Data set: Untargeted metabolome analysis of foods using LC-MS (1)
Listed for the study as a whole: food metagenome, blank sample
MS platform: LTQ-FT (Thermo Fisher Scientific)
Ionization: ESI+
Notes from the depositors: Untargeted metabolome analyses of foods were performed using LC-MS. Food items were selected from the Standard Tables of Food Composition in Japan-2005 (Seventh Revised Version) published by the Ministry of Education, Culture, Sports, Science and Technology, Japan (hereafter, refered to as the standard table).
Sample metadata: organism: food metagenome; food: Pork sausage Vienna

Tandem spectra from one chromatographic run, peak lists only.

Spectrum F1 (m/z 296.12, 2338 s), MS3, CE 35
[225.080, 5.9],[240.133, 3.6],[253.074, 8.4],[263.976, 3.3],[265.338, 5.5],[268.043, 4.6],[281.178, 100.0],[282.235, 2.6]

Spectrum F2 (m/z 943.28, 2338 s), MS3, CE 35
[645.467, 99.4],[842.825, 100.0],[878.510, 72.3],[880.786, 29.4],[923.133, 68.3]

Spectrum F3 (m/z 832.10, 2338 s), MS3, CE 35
[428.244, 11.5],[431.215, 12.9],[519.538, 21.2],[610.896, 14.4],[659.307, 28.1],[664.273, 10.7],[715.105, 11.2],[725.248, 16.8],[761.832, 9.3],[773.926, 17.6],[776.696, 9.1],[780.829, 9.3],[800.834, 10.6],[807.367, 22.3],[810.691, 68.3],[816.624, 100.0],[817.533, 12.1],[822.732, 13.1]

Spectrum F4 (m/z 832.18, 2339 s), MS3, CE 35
[439.732, 17.4],[495.348, 5.7],[502.508, 9.0],[519.602, 27.4],[658.575, 23.7],[705.721, 19.9],[728.339, 5.7],[807.447, 24.4],[810.759, 72.2],[816.353, 100.0],[817.333, 4.0]

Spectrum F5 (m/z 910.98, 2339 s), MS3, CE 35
[316.267, 6.8],[448.446, 44.7],[457.803, 23.9],[519.394, 4.1],[679.699, 19.7],[693.435, 24.3],[796.644, 30.7],[827.563, 4.1],[849.607, 41.2],[850.801, 55.9],[860.346, 73.1],[861.695, 4.1],[872.363, 61.4],[878.560, 100.0],[880.300, 45.2],[885.959, 61.4]

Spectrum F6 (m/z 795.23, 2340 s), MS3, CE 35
[230.305, 41.9],[311.876, 30.7],[360.151, 9.7],[375.809, 11.9],[448.248, 24.2],[487.408, 7.2],[537.315, 28.4],[659.195, 46.7],[686.905, 44.9],[756.830, 76.0],[761.043, 33.4],[762.011, 100.0],[767.175, 37.0],[773.410, 75.0]

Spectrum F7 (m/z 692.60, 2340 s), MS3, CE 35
[357.991, 6.4],[470.254, 4.7],[587.710, 11.2],[666.186, 100.0]

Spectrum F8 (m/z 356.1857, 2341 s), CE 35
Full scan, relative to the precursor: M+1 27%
[251.226, 4.2],[257.192, 14.8],[264.122, 3.9],[268.162, 2.6],[271.277, 2.4],[279.172, 35.8],[280.142, 49.3],[281.105, 2.4],[283.128, 15.0],[284.159, 4.4],[285.081, 27.3],[296.161, 31.9],[299.125, 2.6],[311.206, 100.0],[312.249, 7.4],[320.080, 5.3],[324.184, 3.8],[339.185, 3.3]

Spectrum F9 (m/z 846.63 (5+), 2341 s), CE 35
[713.340, 19.7],[780.518, 15.4],[790.989, 12.8],[795.346, 65.6],[817.264, 19.5],[820.944, 72.2],[827.431, 24.4],[832.166, 82.5],[878.135, 75.9],[910.944, 91.6],[943.211, 100.0],[975.190, 29.3],[975.862, 13.5],[1004.012, 40.0],[1025.590, 15.4],[1963.464, 33.1],[1992.473, 41.9],[1998.252, 70.4]

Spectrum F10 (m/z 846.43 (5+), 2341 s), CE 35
[713.335, 32.2],[779.838, 18.1],[795.206, 56.4],[820.929, 51.7],[832.258, 30.8],[877.956, 14.5],[910.404, 14.3],[911.152, 36.8],[943.060, 37.9],[1918.267, 59.2],[1946.835, 17.8],[1959.470, 78.8],[1962.935, 100.0],[1978.656, 30.8],[1983.565, 31.9],[1987.294, 86.3],[1990.931, 36.9],[1999.156, 22.3]

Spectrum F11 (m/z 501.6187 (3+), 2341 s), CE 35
[293.345, 7.6],[382.175, 6.7],[411.141, 58.4],[457.762, 6.2],[466.960, 21.3],[472.951, 100.0],[481.029, 11.6],[481.687, 15.1],[487.233, 10.6],[489.692, 8.3],[495.990, 7.9],[564.850, 5.7],[575.544, 8.2],[607.817, 6.4],[621.766, 13.8],[667.461, 6.4],[672.393, 6.7],[690.983, 6.5]

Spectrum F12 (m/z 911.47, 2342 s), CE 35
[587.875, 25.9],[659.190, 30.4],[721.072, 28.1],[725.602, 28.6],[730.044, 42.3],[731.543, 33.9],[782.634, 34.0],[808.576, 28.8],[818.967, 31.1],[830.276, 31.7],[844.550, 30.0],[862.000, 100.0],[862.883, 25.4],[873.134, 51.7],[874.600, 66.5],[877.102, 36.7],[889.002, 49.4],[893.105, 56.3]
